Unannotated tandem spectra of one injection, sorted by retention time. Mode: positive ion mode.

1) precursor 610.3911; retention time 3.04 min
Product m/z Abund
-----------------------
89.0594     19
133.0853    21
134.0897    2
177.1119    9
221.1357    3
591.3584    44
592.3616    11
593.3649    3
608.3851    100
610.3943    6

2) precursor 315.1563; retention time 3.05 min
Product m/z Abund
-----------------------
89.0588     18
133.0867    6
144.0733    9
145.0166    5
173.0767    6
188.1031    8
207.0542    6
277.1009    6
293.1450    8
315.1564    100

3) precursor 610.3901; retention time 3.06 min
Product m/z Abund
-----------------------
89.0591     20
133.0851    20
177.1107    12
265.1647    2
309.1875    1
591.3592    44
592.3608    13
593.3639    4
608.3847    100
610.3917    6

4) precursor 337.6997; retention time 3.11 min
Product m/z Abund
-----------------------
89.0597     100
133.0872    74
144.0773    67
166.0891    94
174.0740    20
177.1105    31
188.1027    48
210.1159    52
232.1308    21
329.1863    58

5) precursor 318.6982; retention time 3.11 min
Product m/z Abund
-----------------------
80.0554     16
89.0589     100
102.0671    20
124.0788    18
133.0851    92
155.0985    14
177.1112    22
199.1205    5
221.1343    10
239.1550    7

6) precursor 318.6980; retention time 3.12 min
Product m/z Abund
-----------------------
80.0547     10
89.0590     100
102.0659    11
109.9245    7
124.0795    9
133.0845    74
146.0921    9
155.0988    19
177.1129    28
265.1652    9

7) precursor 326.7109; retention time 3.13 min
Product m/z Abund
-----------------------
87.0465     13
89.0597     100
102.0677    22
133.0848    60
166.0878    38
177.1147    41
182.0817    19
221.1374    18
283.1749    17
318.1932    22

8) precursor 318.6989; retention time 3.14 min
Product m/z Abund
-----------------------
81.0606     11
89.0588     100
102.0661    23
111.0731    16
124.0812    15
133.0851    98
155.1027    17
169.1078    13
177.1139    20
199.1340    11

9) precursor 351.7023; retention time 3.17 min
Product m/z Abund
-----------------------
89.0592     100
133.0845    43
144.0793    22
165.0623    8
166.0905    25
177.1120    16
188.1047    20
210.1145    18
222.1460    8
265.1631    10

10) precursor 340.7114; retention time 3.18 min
Product m/z Abund
-----------------------
87.0453     10
89.0594     100
90.0630     10
102.0680    19
124.0803    30
133.0853    84
155.0989    44
177.1107    47
199.1262    16
221.1409    26

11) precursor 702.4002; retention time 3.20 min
Product m/z Abund
-----------------------
89.0580     5
216.1077    2
380.8431    3
556.9778    3
572.8219    2
595.2023    2
644.0162    5
681.4063    3
699.4305    3
702.3985    100

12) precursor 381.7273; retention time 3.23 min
Product m/z Abund
-----------------------
89.0601     100
133.0885    43
144.0762    36
166.0904    81
177.1128    38
188.1023    24
221.1344    32
232.1255    26
362.7239    23
373.2120    40

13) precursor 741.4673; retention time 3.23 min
Product m/z Abund
-----------------------
87.0422     10
89.0602     65
133.0868    76
177.1121    64
221.1318    16
265.1674    12
723.4422    61
724.4322    11
725.4368    10
741.4653    100

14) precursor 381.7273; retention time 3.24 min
Product m/z Abund
-----------------------
89.0594     100
133.0848    58
144.0763    34
166.0902    40
177.1115    34
188.1023    20
210.1171    25
351.1962    14
362.7310    14
373.2121    29

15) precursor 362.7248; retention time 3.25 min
Product m/z Abund
-----------------------
80.0566     15
89.0588     69
102.0658    23
124.0803    36
133.0850    100
142.0907    13
155.0994    23
177.1130    35
199.1307    9
340.2119    9

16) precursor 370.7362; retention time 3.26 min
Product m/z Abund
-----------------------
80.0568     11
89.0595     100
124.0814    8
133.0838    34
144.0770    16
155.0940    8
177.1125    37
199.1295    19
221.1394    34
233.0922    11

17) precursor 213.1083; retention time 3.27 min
Product m/z Abund
-----------------------
84.9611     9
99.0787     7
125.0938    8
133.0679    7
144.0003    8
149.1117    6
183.1362    8
195.1200    15
205.0031    7
213.1088    100

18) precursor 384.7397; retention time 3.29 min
Product m/z Abund
-----------------------
87.0451     7
89.0592     81
102.0683    27
103.0369    12
133.0858    100
155.0985    31
177.1107    21
190.1315    7
221.1367    16
265.1637    6

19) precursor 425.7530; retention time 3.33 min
Product m/z Abund
-----------------------
89.0595     100
133.0855    59
144.0745    23
177.1113    50
188.1022    66
210.1147    31
221.1322    27
254.1450    26
417.2372    43
417.7408    48

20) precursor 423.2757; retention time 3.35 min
Product m/z Abund
-----------------------
89.0615     100
133.0874    84
166.0898    30
177.1111    44
178.1133    20
210.1192    41
406.2508    40
414.7550    22
417.2513    25
421.2177    38

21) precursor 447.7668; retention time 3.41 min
Product m/z Abund
-----------------------
89.0603     90
133.0853    100
177.1112    34
188.1053    44
232.1260    26
276.1552    21
428.2601    28
437.7798    19
439.2529    79
439.7556    24

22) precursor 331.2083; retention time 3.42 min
Product m/z Abund
-----------------------
137.0100    3
139.0099    2
170.0307    3
270.0564    4
279.1616    2
288.1793    2
307.2208    3
329.1516    2
329.1926    11
331.2076    100

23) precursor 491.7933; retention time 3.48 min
Product m/z Abund
-----------------------
89.0610     29
133.0873    100
166.0878    27
177.1124    50
188.1029    37
210.1148    32
276.1559    24
480.8048    22
483.2836    75
483.7873    23

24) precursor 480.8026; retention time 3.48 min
Product m/z Abund
-----------------------
89.0593     100
124.0774    10
133.0836    65
144.0770    20
166.0960    11
177.1115    42
210.1138    13
221.1377    30
265.1642    11
479.2560    23

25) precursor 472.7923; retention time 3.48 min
Product m/z Abund
-----------------------
89.0596     59
102.0663    33
103.0428    14
124.0818    28
133.0839    100
155.1017    27
177.1133    100
239.1440    15
243.1483    27
383.1266    14

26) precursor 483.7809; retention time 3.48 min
Product m/z Abund
-----------------------
89.0597     100
90.0665     17
133.0839    54
134.0846    12
155.0986    23
166.0900    22
177.1093    22
178.1149    14
210.1182    29
472.2986    13

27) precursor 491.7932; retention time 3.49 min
Product m/z Abund
-----------------------
89.0603     60
102.0677    36
124.0852    45
133.0858    100
144.0777    58
177.1105    99
188.1026    41
210.1206    50
483.2824    93
483.7964    34

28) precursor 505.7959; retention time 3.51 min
Product m/z Abund
-----------------------
89.0594     100
133.0840    59
166.0944    15
177.1118    80
188.1066    28
199.1265    11
232.1231    12
331.1655    11
457.0298    11
502.8013    11

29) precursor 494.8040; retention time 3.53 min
Product m/z Abund
-----------------------
80.0531     22
89.0583     100
124.0791    16
133.0853    75
155.0983    42
177.1128    66
199.1264    21
215.1360    14
243.1435    22
265.1705    14

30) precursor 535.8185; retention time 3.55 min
Product m/z Abund
-----------------------
89.0592     55
133.0859    100
177.1103    43
188.0996    25
298.1707    34
524.8235    23
527.3063    79
527.8051    50
528.3083    27
535.8233    60

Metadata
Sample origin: Homo sapiens
Acquired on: maXis
Preparation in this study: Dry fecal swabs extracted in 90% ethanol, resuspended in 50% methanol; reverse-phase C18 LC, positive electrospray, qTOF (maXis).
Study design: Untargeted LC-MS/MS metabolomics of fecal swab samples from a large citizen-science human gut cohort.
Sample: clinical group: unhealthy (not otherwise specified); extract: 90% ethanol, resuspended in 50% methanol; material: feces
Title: AmericanGut3K dataset
Tags: Fecal
Accession: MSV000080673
